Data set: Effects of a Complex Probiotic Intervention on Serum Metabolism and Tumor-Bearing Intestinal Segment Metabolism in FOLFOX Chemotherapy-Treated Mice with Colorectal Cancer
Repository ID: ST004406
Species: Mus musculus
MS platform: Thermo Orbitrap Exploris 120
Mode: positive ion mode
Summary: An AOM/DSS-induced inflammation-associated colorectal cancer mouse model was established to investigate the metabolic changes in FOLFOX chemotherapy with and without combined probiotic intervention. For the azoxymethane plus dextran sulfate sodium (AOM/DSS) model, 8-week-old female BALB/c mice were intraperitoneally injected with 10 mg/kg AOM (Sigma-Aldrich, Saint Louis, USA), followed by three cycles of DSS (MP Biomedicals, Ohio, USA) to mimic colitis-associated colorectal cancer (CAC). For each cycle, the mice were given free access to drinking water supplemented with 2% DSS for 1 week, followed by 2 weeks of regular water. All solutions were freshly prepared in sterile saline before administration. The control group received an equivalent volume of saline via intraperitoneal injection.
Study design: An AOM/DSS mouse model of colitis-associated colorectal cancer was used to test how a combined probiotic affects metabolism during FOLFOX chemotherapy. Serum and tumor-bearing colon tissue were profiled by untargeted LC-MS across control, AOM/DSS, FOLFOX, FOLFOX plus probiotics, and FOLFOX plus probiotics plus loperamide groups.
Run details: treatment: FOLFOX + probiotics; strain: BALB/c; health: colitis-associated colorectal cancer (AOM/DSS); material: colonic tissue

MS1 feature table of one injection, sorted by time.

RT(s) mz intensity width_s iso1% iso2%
248 290.964 3.2e5 9 - -
248 166.086 3.1e5 62 - -
248 143.081 2.9e5 24 - -
248 517.236 2.3e5 3 - -
249 315.080 2.4e6 3 10 -
249 563.230 1.9e6 3 23 -
249 546.203 1.6e6 3 20 -
249 291.082 1.6e6 3 - -
249 584.159 1.6e6 4 22 10
249 293.098 5.8e5 3 - -
249 475.263 4.6e5 4 - -
249 375.199 3.7e5 3 - -
249 345.213 3.2e5 8 - -
249 150.058 2.5e5 36 - -
249 253.008 2.3e5 10 - -
250 313.064 2.5e6 3 - -
250 489.115 2.0e6 3 15 -
250 290.146 2.0e6 4 11 -
250 170.092 1.7e6 24 - -
250 262.151 1.6e6 10 10 -
250 329.038 1.3e6 3 - -
250 364.066 3.5e5 7 - -
250 270.169 2.9e5 6 - -
250 422.225 2.4e5 3 - -
250 339.097 2.8e6 3 11 -
250 345.071 2.3e6 5 10 -
250 361.079 1.9e6 3 15 41
250 110.071 1.5e6 23 - -
250 420.163 1.3e6 3 - -
250 72.081 1.0e6 21 - -
250 174.135 1.0e6 6 - -
250 377.053 7.8e5 3 - -
250 404.226 3.6e5 10 - -
250 342.166 3.2e5 7 - -
250 238.038 2.9e5 3 - -
250 157.074 2.8e5 23 - -
250 405.210 2.7e5 3 - -
250 182.058 2.5e5 3 - -
250 213.098 2.3e5 21 - -
250 400.230 2.3e5 11 - -
251 188.176 1.6e6 23 - -
251 447.068 1.1e6 3 - -
251 374.215 1.0e6 6 14 -
251 204.087 5.6e5 6 - -
251 544.284 5.1e5 4 24 -
251 349.135 3.2e5 3 - -
251 383.061 2.3e5 3 - -
252 428.176 5.1e5 3 - -
252 343.234 4.6e5 7 - -
252 323.169 4.0e5 3 31 -
252 450.159 3.7e5 3 - -
252 654.096 2.7e5 3 - -
252 645.332 2.2e5 3 - -
252 349.055 1.7e6 6 11 -
252 356.076 1.2e6 3 - -
252 137.046 4.0e5 28 - -
252 390.210 3.9e5 8 - -
252 1010.182 3.8e5 3 - -
252 378.058 3.3e5 3 - -
252 1010.516 2.6e5 3 - -
253 343.209 1.1e6 10 14 -
253 371.037 7.1e5 5 10 -
253 387.011 2.3e5 5 - -
253 331.198 2.2e5 7 - -
254 275.171 2.0e6 5 11 -
254 308.102 1.1e6 4 - -
254 324.046 8.1e5 6 - -
254 375.199 8.0e5 4 - -
254 302.064 5.8e5 6 - -
254 259.093 5.3e5 3 - -
254 407.229 4.1e5 6 21 -
254 531.293 3.7e5 4 47 -
254 284.053 1.5e6 5 8 -
254 361.183 3.4e5 4 - -
254 146.165 3.4e5 19 - -
255 289.162 2.5e6 4 10 5
255 263.087 9.6e5 5 9 -
255 140.093 7.3e5 8 - -
255 89.107 6.7e5 21 - -
255 245.077 5.3e5 3 - -
255 147.113 4.9e5 22 - -
255 362.203 3.2e5 4 - -
255 503.258 2.4e5 4 - -
256 299.085 1.2e6 4 - -
256 484.117 8.3e5 4 - -
256 374.156 5.6e5 3 - -
256 346.208 5.0e5 8 - -
256 315.059 4.9e5 4 - -
256 653.112 3.8e5 3 - -
256 397.256 3.1e5 6 - -
256 319.161 3.0e5 4 - -
256 445.158 2.7e5 4 - -
257 272.172 3.2e6 5 10 -
257 290.146 1.9e6 4 - -
257 122.081 1.0e6 33 - -
257 249.072 4.3e5 5 - -
257 262.140 4.2e5 8 - -
257 690.354 2.5e5 4 39 -
257 120.081 2.3e5 27 - -
257 428.037 3.0e6 4 11 2
257 450.019 6.8e5 4 - -
257 246.181 4.2e5 6 - -
257 340.081 3.5e5 4 - -
257 334.125 3.2e5 4 - -
258 276.155 2.2e6 4 11 -
258 234.087 2.8e5 4 - -
259 324.059 1.2e6 5 10 -
259 200.953 4.8e5 4 - -
259 346.041 4.3e5 5 - -
259 216.927 2.6e5 4 - -
259 235.071 2.4e5 4 - -
259 130.159 2.2e5 51 - -
260 204.134 2.1e6 6 10 -
260 574.809 1.1e6 4 58 -
260 219.005 7.1e5 5 - -
260 313.030 5.3e5 5 - -
260 273.037 3.5e5 6 - -
260 382.214 2.6e5 6 38 -
260 223.075 2.4e5 20 - -
260 332.193 2.4e5 6 - -
260 318.177 2.3e5 9 - -
261 539.290 5.4e5 4 56 -
261 388.219 3.1e5 4 - -
261 208.118 2.7e5 55 - -
261 364.065 1.1e6 6 11 -
261 313.112 4.2e5 3 - -
261 362.203 3.3e5 5 - -
261 386.047 2.8e5 6 - -
261 447.232 2.2e5 5 - -
262 329.193 2.4e6 6 13 -
262 223.082 1.4e6 7 - -
262 612.128 2.8e5 3 - -
262 336.048 2.4e5 6 - -
263 261.156 1.1e6 3 - -
263 262.176 8.0e5 3 - -
263 376.194 4.0e5 6 - -
263 433.204 3.4e5 3 - -
263 315.203 2.8e5 21 - -
263 449.078 9.3e5 4 16 7
263 465.052 3.2e5 4 - -
263 457.252 3.2e5 5 - -
263 351.698 2.5e5 3 - -
264 399.145 1.2e6 4 28 -
264 276.155 6.5e5 4 - -
264 448.156 5.7e5 3 - -
264 690.597 3.6e5 3 - -
264 488.258 3.2e5 3 - -
264 690.347 2.7e5 3 97 -
265 271.152 1.1e6 4 30 -
265 149.128 8.3e5 4 - -
265 853.914 7.6e5 3 81 -
265 845.400 7.5e5 3 83 -
265 170.058 5.3e5 9 - -
265 305.001 5.1e5 13 - -
265 856.391 4.5e5 3 - -
265 320.975 3.9e5 13 - -
265 88.076 3.3e5 33 - -
265 142.948 3.2e5 6 - -
265 588.788 2.4e5 4 49 -
265 205.118 2.2e5 4 - -
266 283.019 2.4e6 4 7 -
266 261.037 1.1e6 5 - -
266 243.026 8.7e5 9 - -
266 278.064 7.9e5 4 - -
266 225.016 6.6e5 4 - -
266 298.993 5.4e5 4 - -
266 521.067 5.3e5 3 - -
266 718.379 5.1e5 3 104 -
266 489.231 4.7e5 4 48 -
266 543.049 3.7e5 3 - -
266 402.979 3.6e5 4 - -
266 207.005 3.0e5 4 - -
266 127.039 2.8e5 4 - -
266 419.225 4.3e5 4 18 -
266 664.172 2.4e5 4 - -
267 518.269 2.4e5 5 - -
268 235.071 2.3e6 5 12 -
268 266.160 1.4e6 4 11 -
268 293.098 1.3e6 12 13 -
268 235.092 9.4e5 48 - -
268 424.038 3.8e5 6 - -
268 584.133 1.0e6 3 - -
268 402.056 9.9e5 6 9 -
268 404.175 5.2e5 6 23 -
268 185.990 2.4e5 8 - -
269 244.165 7.8e5 6 13 -
269 517.742 4.7e5 3 47 -
269 433.215 4.5e5 4 18 -
269 543.969 3.8e5 3 72 -
270 338.076 1.6e6 4 9 -
270 543.075 3.0e5 6 - -
270 302.164 9.5e5 4 23 -
270 565.084 3.1e5 5 - -
271 164.008 1.5e6 8 - -
271 305.027 1.4e6 6 4 -
271 424.065 1.3e6 5 8 -
271 220.004 5.3e5 7 - -
271 446.047 4.2e5 5 - -
271 179.982 4.0e5 6 - -
271 406.146 3.7e5 3 - -
271 488.258 3.2e5 6 - -
271 304.162 2.8e5 5 - -
272 605.310 1.7e6 4 62 -
272 1044.175 2.9e5 5 - -
272 299.970 2.6e5 9 - -
272 422.979 2.4e5 7 - -
272 283.967 2.3e5 11 - -
273 290.100 2.7e6 7 - -
273 1019.120 3.8e5 3 - -
273 1018.978 3.5e5 4 - -
273 1019.264 3.3e5 7 - -
273 1019.406 2.5e5 3 - -
273 350.067 8.2e5 6 11 -
273 464.081 7.5e5 4 17 -
273 556.138 4.4e5 5 - -
273 478.920 4.0e5 3 93 -
273 582.165 3.2e5 3 - -
273 841.416 3.1e5 3 - -
273 472.609 2.3e5 4 114 -
274 635.141 1.0e6 5 27 -
274 754.179 8.8e5 3 27 -
274 307.083 5.1e5 4 - -
274 669.079 4.6e5 4 34 50
274 387.089 3.8e5 10 - -
274 651.115 3.7e5 4 - -
275 681.048 5.3e5 3 90 -
275 433.562 4.1e5 2 67 -
275 601.335 3.4e5 9 29 -
275 763.906 2.9e5 3 - -
275 291.103 2.5e5 8 - -
275 214.640 2.3e5 27 - -
275 694.715 1.2e6 3 111 -
275 463.588 1.1e6 3 86 -
275 671.044 7.2e5 3 77 -
275 457.259 3.4e5 3 58 -
275 389.105 3.1e5 9 - -
275 415.135 2.2e5 5 - -
276 1080.140 4.9e5 3 - -
276 243.151 4.8e5 34 - -
276 315.700 4.5e5 3 - -
276 234.087 2.5e5 3 - -
276 796.225 2.3e5 5 - -
277 893.460 1.3e6 3 161 -
277 754.410 6.9e5 2 112 -
277 1046.030 4.5e5 3 70 -
277 222.029 1.7e6 8 - -
277 83.060 1.5e6 3 - -
277 524.958 1.5e6 3 48 -
277 325.092 7.9e5 6 - -
277 347.074 7.5e5 7 - -
277 98.985 5.6e5 7 - -
277 992.674 3.9e5 8 - -
277 908.472 3.9e5 3 - -
277 1010.013 3.5e5 3 113 -
278 185.071 2.8e6 7 - -
278 286.087 1.9e6 9 10 -
278 125.000 8.7e5 7 - -
278 86.096 7.6e5 11 - -
278 394.087 7.0e5 4 - -
278 204.147 4.1e5 7 - -
278 389.121 4.1e5 5 - -
278 499.974 3.5e5 7 - -
278 348.681 3.2e5 3 - -
278 304.098 3.1e5 9 - -
278 158.128 2.3e5 17 - -
279 342.017 1.1e6 7 - -
279 487.099 7.4e5 5 - -
279 618.354 6.1e5 4 83 -
279 421.983 2.4e5 8 - -
279 304.032 5.8e5 9 - -
279 883.932 5.6e5 2 - -
279 366.053 4.9e5 7 - -
279 560.787 2.8e5 4 - -
279 992.548 2.6e5 7 - -
280 582.805 7.7e5 3 60 -
280 655.793 3.7e5 4 - -
280 696.356 2.7e5 3 - -
280 590.311 2.7e5 3 - -
280 352.064 2.6e5 9 - -
280 916.500 2.5e5 5 - -
280 278.669 2.2e5 13 - -
281 326.014 5.3e5 9 - -
281 655.936 4.1e5 3 - -
281 393.235 3.9e5 3 - -
281 486.254 3.6e5 3 - -
281 951.464 3.6e5 3 - -
281 363.999 2.6e5 11 - -
281 695.954 2.5e5 3 - -
281 656.223 2.4e5 4 - -
281 341.988 2.4e5 10 - -
281 763.354 1.1e6 3 - -
281 345.078 7.4e5 6 - -
281 656.079 3.6e5 3 - -
281 357.934 2.6e5 17 - -
281 203.007 2.6e5 51 - -
282 375.224 2.3e6 2 - -
283 340.028 9.1e5 14 19 -
283 414.884 2.8e5 13 - -
283 882.602 2.5e5 11 - -
283 478.769 1.5e6 5 44 -
283 323.698 6.1e5 3 - -
283 425.207 5.0e5 3 - -
283 442.747 4.2e5 3 50 -
283 869.218 2.5e5 3 - -
283 372.555 2.4e5 3 - -
284 869.476 2.3e5 4 - -
285 316.690 4.6e5 3 - -
285 384.539 2.4e5 3 78 -
285 391.729 2.4e5 3 - -
286 451.240 1.0e6 7 68 -
286 627.201 5.9e5 3 - -
286 590.825 3.1e5 3 50 -
287 300.682 1.0e6 3 28 -
287 480.777 5.1e5 3 50 -
287 358.185 2.8e5 6 - -
287 673.299 2.4e5 3 55 -
287 663.028 5.3e5 3 - -
287 295.078 2.5e5 7 - -
288 197.101 6.2e5 12 - -
289 328.695 2.7e6 3 31 -
289 116.070 2.5e6 33 7 -
289 128.070 4.2e5 32 - -
289 381.722 2.8e5 5 40 -
290 546.806 5.5e5 3 54 -
290 364.873 2.3e5 3 81 -
290 808.734 2.3e5 4 151 -
291 158.092 3.1e6 11 6 -
291 189.134 2.3e6 16 9 6
291 133.097 2.3e6 18 - -
291 176.116 1.8e6 13 - -
291 157.080 1.1e6 31 - -
291 157.108 3.0e5 10 - -
291 804.062 3.0e5 3 107 -
291 205.154 2.7e5 17 - -
291 561.285 6.3e5 4 54 -
291 115.086 4.3e5 23 - -
292 301.152 2.7e6 3 12 -
292 130.086 2.1e6 9 6 -
292 84.081 7.6e5 11 - -
292 169.094 3.8e5 10 - -
292 112.087 2.5e5 44 - -
293 325.160 1.6e6 5 14 -
293 137.046 1.1e6 3 - -
293 364.203 1.0e6 3 39 -
293 110.071 8.5e5 31 - -
293 704.841 3.9e5 6 73 -
293 347.142 3.2e5 6 - -
293 175.134 2.3e5 8 - -
293 261.181 2.7e5 3 - -
293 279.686 2.2e5 5 - -
293 252.162 2.2e5 6 - -
294 550.962 2.8e5 3 84 -
294 751.072 2.3e5 3 - -
295 185.115 4.6e5 9 20 -
295 353.194 3.4e5 4 26 -
295 514.292 6.1e5 4 54 -
295 434.741 4.4e5 4 44 -
295 666.838 2.5e5 5 70 -
295 343.197 2.3e5 4 74 -
296 491.762 6.6e5 3 46 -
296 916.388 2.9e5 7 - -
296 1030.936 2.2e5 6 - -
297 385.717 3.8e5 3 50 -
297 427.733 3.5e5 4 37 -
297 379.708 2.4e5 5 - -
298 161.128 2.4e6 3 7 -
298 484.754 3.9e5 3 47 -
298 260.148 2.9e5 3 - -
298 144.102 2.7e5 4 - -
298 230.635 2.6e5 3 - -
299 233.642 3.2e5 5 22 -
299 273.653 1.3e6 4 24 -
301 298.187 4.5e5 18 - -
301 193.132 2.7e5 5 - -
302 175.143 1.3e6 8 13 -
302 188.176 1.2e6 42 - -
302 151.061 3.8e5 94 - -
302 222.001 2.5e5 49 - -
302 305.186 2.3e5 34 - -
302 375.704 2.2e5 7 35 -
303 179.128 3.9e5 5 25 -
303 323.205 3.8e5 4 29 -
303 208.155 2.8e5 13 - -
304 243.157 5.6e5 4 24 -
306 316.198 2.9e5 3 - -
306 369.249 3.2e6 6 20 3
306 106.086 3.0e5 39 - -
306 185.128 2.7e5 7 - -
307 152.070 4.8e5 99 - -
308 152.127 6.9e5 2 13 -
308 251.166 4.8e5 6 28 -
308 74.060 4.6e5 36 - -
308 226.180 3.3e5 68 - -
308 279.677 3.3e5 5 24 -
308 278.880 2.8e5 25 - -
308 126.055 2.4e5 45 - -
309 262.907 3.2e5 36 - -
309 288.253 2.7e5 53 - -
310 228.196 4.9e5 32 13 -
310 276.196 4.7e5 24 18 -
